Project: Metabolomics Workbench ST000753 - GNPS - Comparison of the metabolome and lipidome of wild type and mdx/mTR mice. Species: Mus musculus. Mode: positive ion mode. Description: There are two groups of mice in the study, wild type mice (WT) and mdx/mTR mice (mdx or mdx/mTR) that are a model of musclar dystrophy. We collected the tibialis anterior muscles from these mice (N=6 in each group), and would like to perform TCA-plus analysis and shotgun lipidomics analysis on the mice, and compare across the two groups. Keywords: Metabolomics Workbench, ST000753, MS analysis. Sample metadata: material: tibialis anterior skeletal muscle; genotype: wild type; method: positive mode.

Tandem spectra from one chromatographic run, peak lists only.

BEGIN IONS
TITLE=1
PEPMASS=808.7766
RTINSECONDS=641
184.073 68
185.077 6
370.352 4
509.488 30
509.513 7
523.471 7
533.787 4
535.508 95
537.524 59
549.468 3
549.496 16
551.501 11
563.533 50
577.525 3
651.522 3
748.557 15
749.527 4
791.740 19
791.776 5
791.805 3
808.774 100
END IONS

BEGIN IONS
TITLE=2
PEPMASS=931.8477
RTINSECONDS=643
602.523 1
603.534 10
604.538 18
606.553 1
629.546 1
630.555 3
631.565 16
632.570 32
633.579 1
634.586 2
914.830 3
931.852 100
END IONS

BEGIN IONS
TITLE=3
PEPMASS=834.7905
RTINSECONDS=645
184.073 57
535.506 7
537.525 50
551.496 5
551.523 2
561.525 42
561.566 2
563.536 12
575.505 16
577.517 31
589.527 3
589.557 5
799.798 5
817.771 11
817.829 6
831.942 3
834.792 100
END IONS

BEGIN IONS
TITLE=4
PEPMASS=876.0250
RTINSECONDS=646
245.226 3
264.237 3
265.256 3
574.483 4
575.498 36
576.507 100
577.517 44
577.556 4
578.521 74
601.515 33
601.549 5
602.521 87
603.533 15
604.537 30
858.762 19
858.874 16
END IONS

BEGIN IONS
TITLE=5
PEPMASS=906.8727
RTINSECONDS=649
576.508 4
577.518 17
578.519 6
579.527 5
603.536 22
604.539 72
605.544 100
606.554 83
607.558 100
608.570 14
609.572 17
632.566 11
633.578 19
889.817 7
END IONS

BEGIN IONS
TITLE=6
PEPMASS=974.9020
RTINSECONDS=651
88.113 4
579.536 2
580.534 1
603.544 1
872.783 8
873.781 36
889.756 2
939.955 2
957.823 3
974.910 100
END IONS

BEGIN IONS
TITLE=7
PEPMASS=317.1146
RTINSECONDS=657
88.114 5
102.093 3
240.138 2
256.971 12
257.245 5
300.244 5
300.269 3
317.114 100
END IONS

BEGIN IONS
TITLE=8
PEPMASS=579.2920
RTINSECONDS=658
301.141 100
579.293 21
END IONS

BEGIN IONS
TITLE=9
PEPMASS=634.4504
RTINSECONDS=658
133.076 1
133.085 2
165.086 1
177.109 1
177.118 1
221.127 1
247.206 1
247.218 1
291.231 4
299.206 2
335.256 1
341.193 1
359.209 1
429.242 1
491.264 1
491.286 2
617.423 18
617.486 1
634.458 100
END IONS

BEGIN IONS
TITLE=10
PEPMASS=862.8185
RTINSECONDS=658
268.297 2
473.331 2
549.470 2
549.493 3
561.531 4
563.495 6
563.533 14
563.563 5
565.513 3
565.555 26
575.508 12
577.518 21
577.566 3
579.545 2
589.551 33
591.562 9
603.549 5
605.561 23
617.587 11
743.627 4
780.528 2
785.820 2
827.844 3
845.769 3
845.816 8
845.874 6
845.910 2
862.810 100
END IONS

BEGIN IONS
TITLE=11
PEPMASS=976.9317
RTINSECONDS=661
59.062 1
88.111 3
337.120 1
443.255 1
577.531 3
872.918 1
923.952 2
937.846 10
941.938 4
941.958 2
958.957 1
959.930 1
959.952 1
959.975 3
976.922 100
END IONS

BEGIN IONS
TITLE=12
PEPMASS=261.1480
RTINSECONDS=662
98.976 100
99.976 22
139.997 61
158.996 28
159.010 28
160.033 98
201.046 10
243.147 34
261.149 60
END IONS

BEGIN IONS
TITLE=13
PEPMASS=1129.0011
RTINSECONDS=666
355.068 2
356.071 1
429.091 1
547.484 1
549.487 1
573.485 8
575.503 12
577.517 7
599.506 6
601.516 4
603.517 1
603.545 3
829.733 5
831.735 2
837.733 2
855.743 25
857.761 2
977.895 1
1111.983 3
1129.008 100
END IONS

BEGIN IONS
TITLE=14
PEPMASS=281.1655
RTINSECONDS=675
122.032 4
149.022 54
150.026 80
151.028 100
205.086 5
206.090 9
207.092 20
281.164 28
END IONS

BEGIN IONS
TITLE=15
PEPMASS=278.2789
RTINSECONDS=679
98.976 32
104.991 4
149.023 100
158.012 74
182.973 4
205.086 24
218.028 6
218.070 12
243.120 9
END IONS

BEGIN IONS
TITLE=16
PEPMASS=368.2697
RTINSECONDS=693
88.112 100
89.116 43
90.119 8
199.971 3
368.268 74
END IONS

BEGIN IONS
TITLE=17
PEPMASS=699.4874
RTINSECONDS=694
579.538 13
601.516 19
639.163 1
699.492 100
END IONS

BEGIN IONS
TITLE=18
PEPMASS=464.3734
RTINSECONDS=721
74.097 63
88.112 3
429.248 3
447.410 2
464.374 100
END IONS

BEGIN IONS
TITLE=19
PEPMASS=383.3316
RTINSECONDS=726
301.141 100
383.330 79
END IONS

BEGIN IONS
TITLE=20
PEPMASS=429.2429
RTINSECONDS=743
59.062 1
88.114 2
89.116 1
102.126 2
165.092 4
185.114 1
219.140 1
248.969 1
264.963 1
295.202 1
301.144 1
308.973 2
309.176 1
324.885 1
324.961 2
327.018 1
341.012 1
368.913 1
369.028 1
369.120 2
369.153 1
369.194 1
371.161 9
376.930 1
383.330 4
383.371 1
411.287 1
429.242 100
END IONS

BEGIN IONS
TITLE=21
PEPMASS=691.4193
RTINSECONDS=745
301.141 32
413.267 100
691.416 43
END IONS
